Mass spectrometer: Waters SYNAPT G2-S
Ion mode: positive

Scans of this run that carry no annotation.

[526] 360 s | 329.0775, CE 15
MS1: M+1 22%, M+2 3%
m/z & интенсивность \\
105.041 & 28 \\
106.043 & 22 \\
117.035 & 35 \\
119.051 & 31 \\
123.008 & 28 \\
127.015 & 24 \\
131.047 & 33 \\
132.041 & 24 \\
137.020 & 41 \\
139.011 & 21 \\
145.020 & 34 \\
148.004 & 25 \\
151.030 & 26 \\
155.040 & 29 \\
157.054 & 24 \\
159.004 & 28 \\
167.038 & 22 \\
175.023 & 21 \\
181.049 & 24 \\
186.966 & 28 \\
189.037 & 29 \\
198.010 & 21 \\
209.812 & 54 \\
210.022 & 30 \\
210.125 & 39 \\
217.056 & 23 \\
218.781 & 23 \\
222.041 & 25 \\
224.004 & 21 \\
233.030 & 49 \\
234.031 & 45 \\
239.076 & 28 \\
281.004 & 23 \\
295.945 & 23 \\
311.718 & 21 \\
329.078 & 100 \\

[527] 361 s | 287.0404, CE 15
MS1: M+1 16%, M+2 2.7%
m/z & интенсивность \\
102.008 & 31 \\
117.034 & 46 \\
119.053 & 39 \\
121.029 & 54 \\
124.011 & 31 \\
128.022 & 43 \\
129.033 & 46 \\
133.025 & 44 \\
133.061 & 33 \\
141.893 & 38 \\
144.915 & 31 \\
148.015 & 34 \\
148.076 & 92 \\
150.044 & 62 \\
151.853 & 33 \\
159.073 & 49 \\
161.001 & 31 \\
169.055 & 72 \\
174.227 & 92 \\
175.021 & 59 \\
180.050 & 31 \\
181.050 & 33 \\
190.799 & 31 \\
190.924 & 75 \\
198.081 & 62 \\
201.949 & 33 \\
208.889 & 38 \\
210.029 & 49 \\
212.970 & 49 \\
231.094 & 31 \\
235.967 & 44 \\
249.008 & 39 \\
260.096 & 67 \\
262.307 & 49 \\
278.132 & 38 \\
287.042 & 100 \\

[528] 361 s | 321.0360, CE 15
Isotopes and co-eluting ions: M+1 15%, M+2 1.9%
m/z & интенсивность \\
104.971 & 27 \\
105.039 & 19 \\
108.049 & 100 \\
109.053 & 47 \\
130.977 & 43 \\
131.045 & 50 \\
131.051 & 18 \\
136.037 & 49 \\
141.027 & 18 \\
143.043 & 17 \\
144.992 & 21 \\
149.053 & 30 \\
150.046 & 25 \\
150.995 & 27 \\
151.969 & 29 \\
159.005 & 18 \\
160.007 & 23 \\
161.051 & 33 \\
161.084 & 22 \\
164.973 & 29 \\
166.987 & 29 \\
168.049 & 57 \\
168.055 & 17 \\
169.979 & 18 \\
179.980 & 22 \\
187.020 & 29 \\
188.993 & 18 \\
206.057 & 29 \\
219.007 & 20 \\
219.940 & 24 \\
222.997 & 44 \\
229.097 & 27 \\
233.103 & 33 \\
250.947 & 33 \\
306.060 & 28 \\
310.120 & 26 \\

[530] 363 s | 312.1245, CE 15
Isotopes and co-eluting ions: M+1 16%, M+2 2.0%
m/z & интенсивность \\
105.039 & 10 \\
106.042 & 18 \\
107.045 & 6 \\
107.053 & 13 \\
108.011 & 5 \\
109.068 & 7 \\
122.068 & 8 \\
123.081 & 100 \\
124.084 & 15 \\
132.048 & 11 \\
134.127 & 7 \\
144.058 & 22 \\
145.062 & 20 \\
150.053 & 6 \\
151.069 & 5 \\
151.163 & 7 \\
151.908 & 7 \\
154.016 & 8 \\
155.043 & 7 \\
156.031 & 25 \\
159.071 & 5 \\
172.071 & 7 \\
181.819 & 7 \\
181.978 & 8 \\
203.014 & 6 \\
217.991 & 6 \\
225.954 & 6 \\
249.091 & 10 \\
252.055 & 5 \\
253.064 & 20 \\
253.071 & 14 \\
256.159 & 7 \\
264.099 & 6 \\
281.727 & 9 \\
303.184 & 6 \\
312.125 & 98 \\

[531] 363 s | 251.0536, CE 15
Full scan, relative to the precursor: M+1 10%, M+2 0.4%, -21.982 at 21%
m/z & интенсивность \\
105.036 & 33 \\
105.040 & 35 \\
109.001 & 29 \\
112.842 & 38 \\
112.960 & 29 \\
117.033 & 52 \\
121.062 & 38 \\
129.032 & 72 \\
130.868 & 41 \\
131.046 & 44 \\
133.063 & 38 \\
134.019 & 41 \\
141.030 & 100 \\
142.941 & 25 \\
142.957 & 52 \\
143.046 & 33 \\
147.074 & 43 \\
148.880 & 24 \\
150.869 & 71 \\
151.872 & 27 \\
155.040 & 33 \\
156.032 & 33 \\
159.066 & 29 \\
165.020 & 39 \\
166.027 & 24 \\
172.871 & 34 \\
179.040 & 25 \\
181.051 & 26 \\
186.836 & 62 \\
193.073 & 34 \\
197.074 & 30 \\
199.093 & 37 \\
209.068 & 29 \\
210.930 & 30 \\
211.023 & 29 \\
222.791 & 25 \\

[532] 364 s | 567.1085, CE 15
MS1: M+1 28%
m/z & интенсивность \\
137.041 & 9 \\
140.976 & 19 \\
158.984 & 9 \\
180.048 & 6 \\
191.061 & 5 \\
193.982 & 4 \\
238.960 & 4 \\
264.082 & 4 \\
266.001 & 5 \\
281.029 & 5 \\
281.294 & 7 \\
292.106 & 5 \\
315.013 & 5 \\
315.019 & 10 \\
330.042 & 18 \\
331.040 & 4 \\
356.784 & 5 \\
374.989 & 5 \\
390.003 & 5 \\
390.118 & 8 \\
391.131 & 68 \\
391.138 & 27 \\
392.139 & 15 \\
393.012 & 4 \\
399.044 & 5 \\
445.110 & 5 \\
459.054 & 5 \\
459.069 & 7 \\
465.801 & 4 \\
466.065 & 5 \\
480.559 & 8 \\
526.156 & 100 \\
527.153 & 20 \\
527.164 & 14 \\
528.157 & 6 \\
567.105 & 55 \\

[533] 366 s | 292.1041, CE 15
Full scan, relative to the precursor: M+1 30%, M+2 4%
m/z & интенсивность \\
114.948 & 64 \\
114.981 & 48 \\
123.959 & 42 \\
128.012 & 54 \\
137.002 & 48 \\
137.007 & 62 \\
141.013 & 59 \\
141.018 & 46 \\
151.998 & 52 \\
155.019 & 76 \\
155.174 & 62 \\
156.033 & 51 \\
158.037 & 44 \\
160.996 & 54 \\
166.021 & 42 \\
169.071 & 44 \\
172.017 & 66 \\
172.986 & 70 \\
175.922 & 50 \\
180.033 & 52 \\
184.998 & 42 \\
185.024 & 66 \\
186.018 & 50 \\
189.978 & 58 \\
189.993 & 48 \\
190.002 & 56 \\
191.012 & 42 \\
200.954 & 50 \\
203.010 & 50 \\
203.025 & 56 \\
204.079 & 54 \\
207.014 & 58 \\
216.954 & 42 \\
235.055 & 100 \\
248.955 & 86 \\
276.045 & 42 \\

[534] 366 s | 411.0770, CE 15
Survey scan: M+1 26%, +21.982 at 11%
m/z & интенсивность \\
105.029 & 21 \\
116.921 & 29 \\
121.054 & 28 \\
123.034 & 39 \\
126.033 & 22 \\
135.005 & 31 \\
137.033 & 25 \\
137.076 & 21 \\
140.964 & 26 \\
145.045 & 21 \\
150.929 & 32 \\
159.055 & 25 \\
178.060 & 32 \\
180.940 & 24 \\
195.942 & 21 \\
198.943 & 21 \\
218.039 & 21 \\
235.040 & 62 \\
237.049 & 100 \\
237.086 & 38 \\
241.000 & 23 \\
247.064 & 23 \\
266.972 & 24 \\
279.016 & 22 \\
280.946 & 21 \\
301.082 & 27 \\
307.033 & 33 \\
307.065 & 27 \\
307.860 & 26 \\
307.974 & 27 \\
308.980 & 23 \\
313.950 & 21 \\
319.116 & 36 \\
320.116 & 21 \\
352.025 & 21 \\
358.714 & 21 \\

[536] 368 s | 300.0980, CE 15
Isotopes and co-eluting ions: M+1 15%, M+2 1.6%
m/z & интенсивность \\
105.019 & 2 \\
105.029 & 7 \\
106.848 & 1 \\
111.073 & 22 \\
112.077 & 3 \\
113.992 & 2 \\
119.037 & 1 \\
121.053 & 15 \\
122.056 & 1 \\
129.025 & 2 \\
129.028 & 6 \\
132.976 & 1 \\
134.042 & 2 \\
137.044 & 3 \\
138.875 & 2 \\
139.057 & 60 \\
140.059 & 6 \\
143.030 & 1 \\
144.045 & 54 \\
145.046 & 5 \\
162.946 & 1 \\
165.027 & 1 \\
170.929 & 2 \\
170.997 & 13 \\
173.806 & 3 \\
199.092 & 2 \\
218.981 & 2 \\
222.976 & 2 \\
226.027 & 2 \\
241.048 & 35 \\
242.052 & 3 \\
269.017 & 1 \\
283.104 & 1 \\
300.098 & 100 \\

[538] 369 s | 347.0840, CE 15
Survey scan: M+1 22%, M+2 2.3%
m/z & интенсивность \\
105.027 & 100 \\
107.006 & 38 \\
119.038 & 29 \\
129.021 & 41 \\
131.034 & 43 \\
133.047 & 31 \\
141.018 & 38 \\
143.032 & 34 \\
145.044 & 36 \\
149.076 & 24 \\
157.041 & 24 \\
159.017 & 36 \\
159.053 & 41 \\
161.033 & 56 \\
163.000 & 33 \\
163.048 & 37 \\
168.030 & 38 \\
175.043 & 34 \\
179.010 & 22 \\
180.030 & 27 \\
182.029 & 21 \\
185.023 & 28 \\
219.988 & 27 \\
221.046 & 22 \\
225.073 & 68 \\
239.947 & 29 \\
251.078 & 39 \\
253.091 & 35 \\
253.097 & 46 \\
265.095 & 24 \\
269.083 & 42 \\
271.097 & 44 \\
296.095 & 27 \\
329.081 & 37 \\
331.098 & 55 \\
347.083 & 68 \\

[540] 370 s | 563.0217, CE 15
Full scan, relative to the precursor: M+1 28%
m/z & интенсивность \\
387.064 & 3 \\
389.076 & 100 \\
390.080 & 20 \\

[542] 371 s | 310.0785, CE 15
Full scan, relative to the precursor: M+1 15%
m/z & интенсивность \\
105.029 & 31 \\
106.034 & 10 \\
107.007 & 27 \\
107.043 & 25 \\
108.001 & 24 \\
121.053 & 34 \\
122.020 & 9 \\
123.069 & 70 \\
124.074 & 12 \\
125.008 & 14 \\
126.897 & 12 \\
129.030 & 15 \\
131.032 & 23 \\
132.943 & 10 \\
133.050 & 38 \\
135.027 & 8 \\
136.949 & 9 \\
144.044 & 100 \\
145.138 & 8 \\
149.038 & 23 \\
151.051 & 14 \\
154.002 & 21 \\
156.017 & 40 \\
167.009 & 9 \\
167.041 & 28 \\
189.046 & 9 \\
193.028 & 12 \\
194.037 & 11 \\
221.023 & 10 \\
227.796 & 9 \\
245.008 & 10 \\
253.040 & 45 \\
294.992 & 17 \\
295.993 & 10 \\
305.265 & 15 \\
310.076 & 98 \\

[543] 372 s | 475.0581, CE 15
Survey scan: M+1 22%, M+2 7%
m/z & интенсивность \\
105.029 & 4 \\
107.042 & 3 \\
109.023 & 1 \\
112.030 & 2 \\
119.038 & 3 \\
121.977 & 6 \\
130.035 & 8 \\
133.050 & 1 \\
134.993 & 1 \\
143.029 & 1 \\
144.045 & 9 \\
148.037 & 2 \\
149.045 & 1 \\
151.052 & 5 \\
162.047 & 10 \\
163.974 & 2 \\
169.056 & 8 \\
174.969 & 6 \\
187.004 & 1 \\
237.031 & 1 \\
253.043 & 20 \\
254.044 & 4 \\
256.054 & 7 \\
264.032 & 2 \\
284.065 & 2 \\
291.033 & 2 \\
298.085 & 8 \\
299.039 & 2 \\
299.086 & 2 \\
303.032 & 2 \\
314.104 & 1 \\
314.114 & 2 \\
338.013 & 2 \\
346.069 & 2 \\
460.964 & 1 \\
475.057 & 100 \\

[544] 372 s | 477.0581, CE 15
m/z & интенсивность \\
107.045 & 6 \\
120.037 & 6 \\
126.970 & 5 \\
130.034 & 6 \\
134.058 & 5 \\
144.045 & 7 \\
151.055 & 5 \\
155.058 & 6 \\
165.960 & 5 \\
166.025 & 5 \\
172.988 & 6 \\
174.973 & 9 \\
176.975 & 5 \\
180.029 & 7 \\
184.997 & 6 \\
200.972 & 7 \\
202.949 & 7 \\
202.958 & 6 \\
214.908 & 7 \\
237.034 & 7 \\
253.045 & 6 \\
276.078 & 7 \\
277.048 & 6 \\
301.068 & 8 \\
302.057 & 8 \\
303.036 & 100 \\
304.035 & 6 \\
304.044 & 5 \\
313.101 & 9 \\
315.116 & 5 \\
316.981 & 7 \\
387.908 & 5 \\
396.906 & 6 \\
428.986 & 5 \\
435.715 & 5 \\
457.271 & 5 \\

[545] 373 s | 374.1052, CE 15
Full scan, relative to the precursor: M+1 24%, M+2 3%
m/z & интенсивность \\
105.028 & 40 \\
108.015 & 33 \\
110.983 & 33 \\
122.060 & 32 \\
131.036 & 36 \\
133.928 & 26 \\
142.019 & 29 \\
143.026 & 26 \\
145.965 & 47 \\
146.953 & 26 \\
153.008 & 25 \\
155.076 & 27 \\
173.064 & 37 \\
177.059 & 24 \\
178.909 & 100 \\
181.987 & 28 \\
182.090 & 28 \\
195.023 & 39 \\
199.069 & 35 \\
205.042 & 24 \\
213.103 & 29 \\
222.023 & 24 \\
232.916 & 31 \\
236.804 & 58 \\
251.037 & 26 \\
267.944 & 34 \\
269.069 & 25 \\
270.007 & 24 \\
284.067 & 37 \\
288.961 & 77 \\
299.009 & 36 \\
302.119 & 53 \\
314.016 & 28 \\
357.969 & 27 \\
361.170 & 26 \\
374.105 & 78 \\

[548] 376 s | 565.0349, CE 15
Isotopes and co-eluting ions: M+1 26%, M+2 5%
m/z & интенсивность \\
100.056 & 2 \\
146.161 & 2 \\
151.054 & 2 \\
191.004 & 2 \\
290.932 & 2 \\
299.096 & 2 \\
311.106 & 2 \\
317.700 & 2 \\
324.387 & 2 \\
336.382 & 2 \\
347.979 & 2 \\
389.034 & 2 \\
389.075 & 73 \\
390.077 & 21 \\
391.080 & 3 \\
396.286 & 2 \\
413.046 & 2 \\
426.144 & 2 \\
440.972 & 3 \\
474.965 & 2 \\
525.992 & 3 \\
526.003 & 2 \\
533.067 & 1 \\
533.779 & 2 \\
546.734 & 2 \\
560.069 & 2 \\
565.034 & 100 \\

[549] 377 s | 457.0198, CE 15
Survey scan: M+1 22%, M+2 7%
m/z & интенсивность \\
148.963 & 4 \\
161.034 & 2 \\
186.882 & 2 \\
224.003 & 2 \\
226.966 & 2 \\
281.061 & 100 \\
282.060 & 4 \\
282.065 & 10 \\
283.077 & 2 \\
299.152 & 2 \\
310.083 & 3 \\
311.084 & 2 \\
316.042 & 2 \\
335.955 & 2 \\
348.199 & 2 \\
381.329 & 2 \\
415.106 & 2 \\
446.456 & 2 \\
457.016 & 10 \\

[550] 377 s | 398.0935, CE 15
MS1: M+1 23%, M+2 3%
m/z & интенсивность \\
105.027 & 43 \\
107.044 & 40 \\
109.058 & 52 \\
117.022 & 64 \\
119.039 & 29 \\
121.017 & 38 \\
137.005 & 100 \\
142.019 & 37 \\
148.026 & 28 \\
152.001 & 44 \\
153.908 & 34 \\
155.026 & 40 \\
160.995 & 32 \\
163.011 & 38 \\
175.078 & 38 \\
181.026 & 28 \\
183.048 & 28 \\
190.008 & 29 \\
193.009 & 45 \\
201.052 & 38 \\
202.004 & 29 \\
203.062 & 28 \\
205.081 & 79 \\
219.065 & 27 \\
219.987 & 27 \\
221.026 & 26 \\
239.017 & 34 \\
240.988 & 30 \\
248.064 & 30 \\
279.132 & 35 \\
296.952 & 27 \\
322.959 & 49 \\
351.012 & 28 \\
356.953 & 40 \\
387.865 & 43 \\
398.095 & 54 \\

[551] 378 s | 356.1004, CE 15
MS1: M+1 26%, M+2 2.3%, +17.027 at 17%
m/z & интенсивность \\
102.005 & 45 \\
105.027 & 70 \\
107.043 & 100 \\
115.007 & 45 \\
130.036 & 59 \\
137.005 & 70 \\
137.075 & 64 \\
144.046 & 95 \\
145.045 & 45 \\
148.060 & 33 \\
149.064 & 37 \\
159.022 & 37 \\
159.054 & 62 \\
159.987 & 33 \\
161.065 & 38 \\
163.024 & 36 \\
167.023 & 36 \\
179.074 & 92 \\
185.057 & 34 \\
188.038 & 69 \\
188.965 & 97 \\
190.009 & 40 \\
193.029 & 51 \\
225.045 & 53 \\
235.950 & 38 \\
248.100 & 59 \\
250.969 & 34 \\
273.072 & 38 \\
281.059 & 60 \\
288.992 & 45 \\
310.084 & 40 \\
311.082 & 52 \\
314.119 & 36 \\
322.999 & 62 \\
328.936 & 69 \\
356.102 & 75 \\

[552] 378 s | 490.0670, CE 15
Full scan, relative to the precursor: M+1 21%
m/z & интенсивность \\
107.043 & 8 \\
108.989 & 6 \\
121.041 & 11 \\
123.066 & 9 \\
169.051 & 12 \\
171.011 & 8 \\
187.909 & 8 \\
188.940 & 15 \\
207.026 & 6 \\
207.033 & 7 \\
223.962 & 5 \\
226.034 & 5 \\
253.009 & 5 \\
255.040 & 5 \\
255.057 & 5 \\
256.057 & 7 \\
258.068 & 5 \\
268.946 & 5 \\
277.025 & 5 \\
280.150 & 11 \\
298.011 & 5 \\
299.007 & 5 \\
302.954 & 6 \\
314.105 & 20 \\
314.116 & 6 \\
315.110 & 19 \\
315.173 & 5 \\
316.035 & 7 \\
316.108 & 8 \\
317.009 & 100 \\
414.015 & 6 \\
414.166 & 6 \\
447.989 & 8 \\
465.997 & 5 \\
472.063 & 7 \\
490.071 & 87 \\

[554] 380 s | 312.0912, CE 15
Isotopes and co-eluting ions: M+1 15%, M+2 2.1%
m/z & интенсивность \\
101.868 & 11 \\
105.027 & 29 \\
108.001 & 13 \\
108.926 & 10 \\
109.058 & 49 \\
122.010 & 11 \\
123.068 & 22 \\
125.021 & 9 \\
126.950 & 8 \\
129.028 & 10 \\
133.048 & 22 \\
144.044 & 72 \\
145.049 & 10 \\
151.051 & 41 \\
152.053 & 9 \\
153.055 & 12 \\
156.012 & 12 \\
156.163 & 8 \\
175.006 & 10 \\
179.017 & 13 \\
193.862 & 8 \\
196.887 & 9 \\
198.012 & 8 \\
209.000 & 13 \\
221.130 & 10 \\
226.850 & 14 \\
227.034 & 9 \\
235.857 & 8 \\
253.042 & 8 \\
265.052 & 9 \\
279.829 & 16 \\
287.135 & 10 \\
288.239 & 13 \\
293.278 & 11 \\
293.734 & 11 \\
312.090 & 100 \\

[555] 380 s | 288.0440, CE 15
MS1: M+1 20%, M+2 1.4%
m/z & интенсивность \\
105.028 & 13 \\
109.058 & 7 \\
115.008 & 100 \\
116.011 & 7 \\
117.023 & 5 \\
123.041 & 4 \\
128.013 & 4 \\
130.995 & 6 \\
131.034 & 6 \\
136.021 & 4 \\
137.006 & 24 \\
139.007 & 4 \\
142.992 & 42 \\
143.996 & 8 \\
144.043 & 9 \\
149.037 & 8 \\
159.051 & 5 \\
160.060 & 5 \\
164.987 & 4 \\
170.975 & 28 \\
170.979 & 8 \\
172.989 & 6 \\
175.003 & 6 \\
181.031 & 5 \\
189.030 & 5 \\
189.051 & 6 \\
197.054 & 5 \\
200.974 & 89 \\
201.979 & 4 \\
202.988 & 19 \\
202.993 & 26 \\
203.992 & 6 \\
213.079 & 5 \\
217.038 & 5 \\
229.049 & 14 \\
288.043 & 4 \\

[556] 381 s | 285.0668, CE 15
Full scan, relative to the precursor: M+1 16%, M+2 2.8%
m/z & интенсивность \\
105.028 & 27 \\
109.022 & 12 \\
112.994 & 8 \\
115.009 & 39 \\
116.015 & 8 \\
123.031 & 10 \\
128.011 & 8 \\
129.997 & 21 \\
130.023 & 10 \\
130.999 & 12 \\
131.035 & 13 \\
142.994 & 12 \\
144.044 & 15 \\
157.003 & 14 \\
157.038 & 17 \\
159.053 & 11 \\
159.990 & 16 \\
165.001 & 7 \\
170.976 & 16 \\
171.047 & 6 \\
175.003 & 15 \\
175.038 & 9 \\
184.027 & 7 \\
187.975 & 7 \\
195.035 & 6 \\
202.989 & 100 \\
203.990 & 14 \\
206.928 & 7 \\
211.996 & 6 \\
213.076 & 7 \\
217.071 & 7 \\
221.044 & 11 \\
225.037 & 8 \\
250.977 & 10 \\
257.928 & 12 \\
271.064 & 20 \\

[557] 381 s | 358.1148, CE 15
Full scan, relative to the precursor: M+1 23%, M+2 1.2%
m/z & интенсивность \\
103.014 & 51 \\
104.016 & 19 \\
105.027 & 9 \\
112.031 & 10 \\
117.010 & 8 \\
122.994 & 34 \\
128.012 & 18 \\
130.999 & 18 \\
131.032 & 9 \\
135.066 & 7 \\
137.004 & 7 \\
140.050 & 8 \\
141.011 & 7 \\
146.951 & 9 \\
149.001 & 25 \\
157.034 & 7 \\
161.067 & 9 \\
167.938 & 12 \\
168.070 & 16 \\
168.074 & 12 \\
181.989 & 8 \\
186.918 & 7 \\
190.047 & 8 \\
193.011 & 16 \\
194.011 & 8 \\
197.060 & 15 \\
203.920 & 7 \\
257.008 & 9 \\
277.055 & 8 \\
278.062 & 100 \\
279.061 & 12 \\
304.043 & 10 \\
316.062 & 8 \\
341.143 & 7 \\
344.917 & 9 \\
358.117 & 18 \\

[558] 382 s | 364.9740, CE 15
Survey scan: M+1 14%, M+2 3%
m/z & интенсивность \\
103.013 & 29 \\
117.023 & 28 \\
133.047 & 42 \\
135.027 & 58 \\
135.947 & 47 \\
137.004 & 34 \\
146.004 & 36 \\
146.064 & 32 \\
148.931 & 37 \\
157.911 & 100 \\
162.943 & 42 \\
165.002 & 37 \\
167.020 & 64 \\
169.017 & 41 \\
170.983 & 70 \\
184.993 & 27 \\
186.017 & 29 \\
202.993 & 29 \\
203.055 & 28 \\
203.993 & 68 \\
206.021 & 33 \\
217.017 & 33 \\
218.980 & 30 \\
231.986 & 27 \\
237.924 & 30 \\
240.026 & 39 \\
261.015 & 40 \\
291.010 & 34 \\
295.054 & 45 \\
306.945 & 47 \\
318.011 & 31 \\
322.010 & 73 \\
323.018 & 35 \\
330.066 & 27 \\
336.100 & 31 \\
358.123 & 27 \\

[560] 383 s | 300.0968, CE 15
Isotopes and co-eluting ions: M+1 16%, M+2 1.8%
m/z & интенсивность \\
101.120 & 13 \\
105.027 & 20 \\
105.031 & 13 \\
108.958 & 19 \\
111.075 & 15 \\
112.112 & 17 \\
118.089 & 14 \\
126.078 & 14 \\
131.022 & 13 \\
133.015 & 22 \\
134.978 & 19 \\
135.064 & 14 \\
138.081 & 12 \\
139.056 & 57 \\
144.047 & 37 \\
145.046 & 13 \\
147.047 & 11 \\
157.060 & 100 \\
166.101 & 12 \\
171.051 & 12 \\
177.878 & 12 \\
188.046 & 11 \\
191.112 & 13 \\
199.913 & 19 \\
201.179 & 16 \\
217.044 & 16 \\
222.895 & 11 \\
237.732 & 15 \\
241.047 & 95 \\
242.049 & 30 \\
244.092 & 27 \\
250.976 & 11 \\
251.871 & 19 \\
265.275 & 17 \\
290.707 & 14 \\
300.097 & 72 \\

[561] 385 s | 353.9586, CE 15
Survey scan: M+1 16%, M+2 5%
m/z & интенсивность \\
103.001 & 16 \\
105.031 & 23 \\
106.035 & 19 \\
107.047 & 43 \\
115.010 & 26 \\
117.026 & 25 \\
131.000 & 15 \\
131.035 & 14 \\
133.016 & 18 \\
133.052 & 33 \\
134.057 & 17 \\
136.025 & 12 \\
137.031 & 15 \\
144.001 & 21 \\
145.976 & 17 \\
151.055 & 14 \\
152.053 & 15 \\
161.003 & 20 \\
161.056 & 13 \\
162.006 & 14 \\
170.980 & 34 \\
179.117 & 11 \\
182.947 & 12 \\
188.985 & 100 \\
217.080 & 23 \\
234.269 & 12 \\
246.098 & 14 \\
249.993 & 13 \\
261.935 & 13 \\
263.063 & 12 \\
274.041 & 36 \\
277.050 & 17 \\
278.074 & 11 \\
309.160 & 17 \\
330.083 & 13 \\
334.074 & 16 \\

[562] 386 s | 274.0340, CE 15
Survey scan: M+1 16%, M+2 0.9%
m/z & интенсивность \\
99.956 & 29 \\
104.994 & 29 \\
105.034 & 63 \\
115.012 & 100 \\
115.016 & 41 \\
116.017 & 29 \\
117.010 & 25 \\
119.042 & 36 \\
122.999 & 68 \\
125.946 & 25 \\
128.013 & 46 \\
132.857 & 40 \\
133.035 & 30 \\
138.039 & 47 \\
145.898 & 33 \\
147.060 & 61 \\
147.067 & 26 \\
151.033 & 31 \\
151.050 & 32 \\
157.043 & 32 \\
161.001 & 35 \\
164.939 & 38 \\
165.835 & 30 \\
169.036 & 25 \\
188.988 & 34 \\
189.988 & 36 \\
192.985 & 43 \\
198.003 & 29 \\
198.960 & 41 \\
207.059 & 44 \\
209.059 & 67 \\
215.025 & 31 \\
215.063 & 34 \\
216.020 & 26 \\
236.050 & 31 \\
271.000 & 33 \\

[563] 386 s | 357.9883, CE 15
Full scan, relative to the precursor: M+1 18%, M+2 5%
m/z & интенсивность \\
108.995 & 7 \\
117.998 & 7 \\
118.972 & 11 \\
126.995 & 9 \\
129.055 & 10 \\
135.028 & 12 \\
145.047 & 16 \\
150.983 & 7 \\
154.027 & 7 \\
172.056 & 10 \\
181.090 & 11 \\
182.958 & 8 \\
194.940 & 7 \\
202.963 & 11 \\
214.953 & 13 \\
218.083 & 7 \\
223.019 & 8 \\
229.040 & 9 \\
230.907 & 8 \\
236.761 & 10 \\
242.939 & 8 \\
252.010 & 8 \\
256.951 & 11 \\
256.976 & 8 \\
268.945 & 8 \\
275.110 & 9 \\
283.082 & 8 \\
283.962 & 12 \\
287.032 & 8 \\
308.920 & 7 \\
310.946 & 10 \\
314.973 & 9 \\
328.943 & 100 \\
329.943 & 22 \\
333.280 & 9 \\
344.970 & 9 \\

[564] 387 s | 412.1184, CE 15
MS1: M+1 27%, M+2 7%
m/z & интенсивность \\
100.988 & 25 \\
105.032 & 41 \\
105.912 & 24 \\
107.047 & 28 \\
128.016 & 36 \\
131.038 & 26 \\
133.016 & 31 \\
135.031 & 70 \\
135.070 & 38 \\
145.047 & 67 \\
157.032 & 41 \\
159.024 & 23 \\
166.015 & 25 \\
171.059 & 36 \\
173.031 & 41 \\
177.056 & 23 \\
177.064 & 28 \\
181.019 & 61 \\
186.913 & 33 \\
192.028 & 30 \\
196.030 & 27 \\
235.043 & 33 \\
237.059 & 100 \\
239.073 & 36 \\
255.062 & 28 \\
261.042 & 64 \\
263.063 & 29 \\
271.046 & 30 \\
278.038 & 24 \\
279.044 & 36 \\
289.024 & 34 \\
324.049 & 45 \\
351.028 & 58 \\
366.046 & 33 \\
384.181 & 38 \\
394.038 & 34 \\

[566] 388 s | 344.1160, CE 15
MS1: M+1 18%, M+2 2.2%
m/z & интенсивность \\
106.926 & 9 \\
113.864 & 9 \\
119.042 & 8 \\
123.070 & 63 \\
124.075 & 15 \\
128.017 & 12 \\
129.032 & 10 \\
132.102 & 15 \\
138.015 & 8 \\
144.051 & 13 \\
144.996 & 26 \\
146.991 & 14 \\
153.011 & 16 \\
156.082 & 9 \\
157.927 & 10 \\
172.191 & 9 \\
173.068 & 9 \\
189.099 & 10 \\
191.244 & 17 \\
196.805 & 8 \\
197.062 & 11 \\
208.226 & 8 \\
213.200 & 9 \\
217.851 & 8 \\
257.991 & 9 \\
265.733 & 10 \\
267.939 & 9 \\
279.001 & 9 \\
286.016 & 9 \\
291.997 & 10 \\
303.287 & 8 \\
303.981 & 14 \\
317.895 & 9 \\
337.322 & 9 \\
338.966 & 9 \\
344.115 & 100 \\

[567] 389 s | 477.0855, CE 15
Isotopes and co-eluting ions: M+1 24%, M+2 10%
m/z & интенсивность \\
130.037 & 4 \\
141.019 & 11 \\
144.051 & 10 \\
147.062 & 4 \\
149.928 & 3 \\
153.071 & 18 \\
171.055 & 3 \\
178.994 & 3 \\
180.013 & 3 \\
186.061 & 5 \\
213.022 & 4 \\
215.031 & 4 \\
228.043 & 8 \\
228.060 & 3 \\
232.052 & 7 \\
243.058 & 14 \\
244.069 & 3 \\
255.065 & 31 \\
256.068 & 3 \\
270.784 & 3 \\
274.041 & 3 \\
299.992 & 4 \\
300.048 & 8 \\
302.047 & 7 \\
302.064 & 16 \\
303.059 & 19 \\
303.070 & 3 \\
304.075 & 5 \\
305.063 & 5 \\
328.301 & 3 \\
330.040 & 4 \\
348.090 & 10 \\
359.024 & 3 \\
365.331 & 3 \\
431.064 & 3 \\
477.085 & 100 \\

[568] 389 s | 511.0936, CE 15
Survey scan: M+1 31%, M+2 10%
m/z & интенсивность \\
117.028 & 9 \\
130.038 & 10 \\
131.038 & 8 \\
133.053 & 3 \\
135.066 & 5 \\
137.044 & 3 \\
143.032 & 2 \\
144.049 & 14 \\
145.049 & 5 \\
148.039 & 3 \\
157.044 & 3 \\
163.049 & 2 \\
168.935 & 4 \\
171.052 & 3 \\
175.049 & 3 \\
185.063 & 3 \\
186.069 & 3 \\
215.028 & 2 \\
236.034 & 3 \\
243.059 & 4 \\
257.096 & 3 \\
269.120 & 3 \\
274.009 & 5 \\
281.124 & 3 \\
293.960 & 3 \\
298.116 & 3 \\
298.848 & 2 \\
316.121 & 4 \\
335.023 & 3 \\
335.060 & 3 \\
335.089 & 3 \\
337.038 & 3 \\
376.109 & 5 \\
387.931 & 3 \\
425.097 & 3 \\
511.095 & 100 \\

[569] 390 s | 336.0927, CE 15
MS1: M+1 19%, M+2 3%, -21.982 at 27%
m/z & интенсивность \\
105.032 & 100 \\
109.025 & 56 \\
123.073 & 62 \\
128.015 & 44 \\
131.034 & 41 \\
131.038 & 59 \\
133.169 & 59 \\
142.024 & 62 \\
145.012 & 87 \\
147.064 & 81 \\
157.043 & 57 \\
159.021 & 59 \\
161.025 & 43 \\
161.991 & 54 \\
164.008 & 72 \\
179.020 & 42 \\
191.039 & 45 \\
194.036 & 65 \\
197.009 & 86 \\
197.981 & 62 \\
205.971 & 41 \\
212.889 & 69 \\
213.013 & 86 \\
214.202 & 53 \\
215.105 & 42 \\
221.878 & 41 \\
225.007 & 45 \\
226.090 & 75 \\
235.007 & 74 \\
249.102 & 42 \\
275.893 & 42 \\
284.098 & 41 \\
312.102 & 66 \\
320.062 & 68 \\
327.963 & 45 \\
336.095 & 59 \\

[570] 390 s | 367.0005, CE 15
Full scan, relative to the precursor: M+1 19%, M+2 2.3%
m/z & интенсивность \\
119.042 & 44 \\
128.015 & 55 \\
133.052 & 100 \\
141.015 & 50 \\
142.996 & 46 \\
144.942 & 35 \\
145.010 & 55 \\
148.970 & 81 \\
154.018 & 51 \\
155.028 & 99 \\
173.071 & 38 \\
180.961 & 36 \\
184.994 & 78 \\
198.052 & 41 \\
200.071 & 46 \\
202.014 & 33 \\
202.998 & 94 \\
205.025 & 47 \\
205.802 & 44 \\
206.044 & 68 \\
210.977 & 68 \\
211.069 & 40 \\
223.029 & 49 \\
223.068 & 56 \\
245.066 & 51 \\
253.032 & 44 \\
260.990 & 36 \\
262.999 & 37 \\
277.056 & 37 \\
286.221 & 47 \\
289.093 & 54 \\
296.002 & 33 \\
328.075 & 36 \\
344.917 & 79 \\
352.006 & 42 \\
362.209 & 35 \\

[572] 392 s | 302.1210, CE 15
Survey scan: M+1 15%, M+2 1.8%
m/z & интенсивность \\
105.030 & 9 \\
106.027 & 5 \\
115.852 & 5 \\
117.028 & 11 \\
119.044 & 5 \\
121.045 & 5 \\
123.072 & 23 \\
129.019 & 5 \\
130.028 & 5 \\
144.049 & 20 \\
146.004 & 4 \\
146.059 & 4 \\
150.035 & 7 \\
159.067 & 4 \\
159.076 & 5 \\
164.925 & 6 \\
175.193 & 6 \\
180.032 & 10 \\
180.039 & 5 \\
180.850 & 5 \\
188.966 & 6 \\
201.064 & 6 \\
205.974 & 5 \\
214.081 & 6 \\
223.025 & 6 \\
232.054 & 6 \\
242.932 & 5 \\
243.070 & 69 \\
244.071 & 14 \\
248.062 & 5 \\
254.985 & 6 \\
256.229 & 7 \\
258.922 & 5 \\
277.864 & 4 \\
288.974 & 7 \\
302.120 & 100 \\

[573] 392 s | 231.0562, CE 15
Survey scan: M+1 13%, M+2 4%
m/z & интенсивность \\
105.031 & 38 \\
106.975 & 11 \\
107.047 & 100 \\
108.039 & 11 \\
108.050 & 15 \\
108.934 & 9 \\
109.062 & 29 \\
115.014 & 15 \\
116.013 & 15 \\
117.012 & 9 \\
118.020 & 9 \\
122.018 & 29 \\
124.075 & 13 \\
126.984 & 17 \\
128.012 & 43 \\
131.038 & 28 \\
135.067 & 97 \\
135.071 & 21 \\
137.008 & 10 \\
147.062 & 12 \\
152.005 & 11 \\
153.072 & 11 \\
155.028 & 22 \\
157.919 & 22 \\
158.011 & 27 \\
164.965 & 10 \\
168.999 & 15 \\
171.050 & 19 \\
173.026 & 12 \\
177.020 & 15 \\
191.016 & 10 \\
193.031 & 10 \\
203.010 & 18 \\
204.003 & 17 \\
217.016 & 15 \\
217.820 & 10 \\

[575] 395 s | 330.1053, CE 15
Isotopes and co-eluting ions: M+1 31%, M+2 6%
m/z & интенсивность \\
105.033 & 67 \\
105.095 & 47 \\
119.046 & 59 \\
122.975 & 35 \\
124.916 & 58 \\
131.046 & 41 \\
132.857 & 31 \\
138.050 & 36 \\
142.024 & 35 \\
142.918 & 53 \\
144.028 & 39 \\
146.993 & 49 \\
148.024 & 33 \\
156.038 & 38 \\
159.966 & 41 \\
168.036 & 33 \\
171.056 & 32 \\
171.060 & 47 \\
172.992 & 39 \\
184.051 & 38 \\
192.988 & 56 \\
195.013 & 39 \\
195.051 & 33 \\
196.053 & 34 \\
199.020 & 36 \\
200.989 & 100 \\
205.040 & 31 \\
213.093 & 38 \\
227.185 & 34 \\
245.945 & 35 \\
249.750 & 32 \\
255.134 & 34 \\
292.969 & 44 \\
314.044 & 45 \\
315.083 & 51 \\
319.005 & 65 \\

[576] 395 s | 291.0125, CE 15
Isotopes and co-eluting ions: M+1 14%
m/z & интенсивность \\
105.033 & 68 \\
107.047 & 44 \\
111.991 & 41 \\
114.147 & 68 \\
116.923 & 98 \\
117.023 & 46 \\
119.044 & 83 \\
124.007 & 70 \\
127.015 & 44 \\
130.021 & 54 \\
133.056 & 44 \\
136.072 & 61 \\
144.044 & 61 \\
146.957 & 51 \\
148.938 & 68 \\
156.041 & 73 \\
163.017 & 76 \\
163.093 & 80 \\
169.925 & 61 \\
173.025 & 41 \\
176.000 & 44 \\
188.996 & 100 \\
189.008 & 59 \\
195.018 & 56 \\
201.099 & 41 \\
202.013 & 44 \\
203.019 & 63 \\
204.996 & 46 \\
206.925 & 46 \\
206.939 & 68 \\
211.977 & 80 \\
218.933 & 63 \\
233.002 & 54 \\
236.042 & 98 \\
249.949 & 56 \\
251.978 & 51 \\

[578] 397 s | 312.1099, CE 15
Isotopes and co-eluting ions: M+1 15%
m/z & интенсивность \\
105.034 & 20 \\
107.049 & 15 \\
108.008 & 11 \\
108.051 & 7 \\
119.047 & 12 \\
119.924 & 6 \\
123.038 & 7 \\
123.075 & 38 \\
124.079 & 12 \\
127.006 & 7 \\
129.036 & 8 \\
133.057 & 13 \\
135.070 & 11 \\
141.973 & 10 \\
143.040 & 8 \\
144.053 & 27 \\
145.053 & 20 \\
155.959 & 10 \\
156.023 & 10 \\
164.867 & 7 \\
173.072 & 8 \\
176.053 & 11 \\
196.083 & 8 \\
196.896 & 7 \\
203.261 & 8 \\
214.119 & 8 \\
226.090 & 7 \\
228.062 & 11 \\
253.055 & 32 \\
254.058 & 22 \\
255.072 & 8 \\
262.120 & 9 \\
264.802 & 14 \\
284.710 & 7 \\
305.715 & 8 \\
312.111 & 100 \\
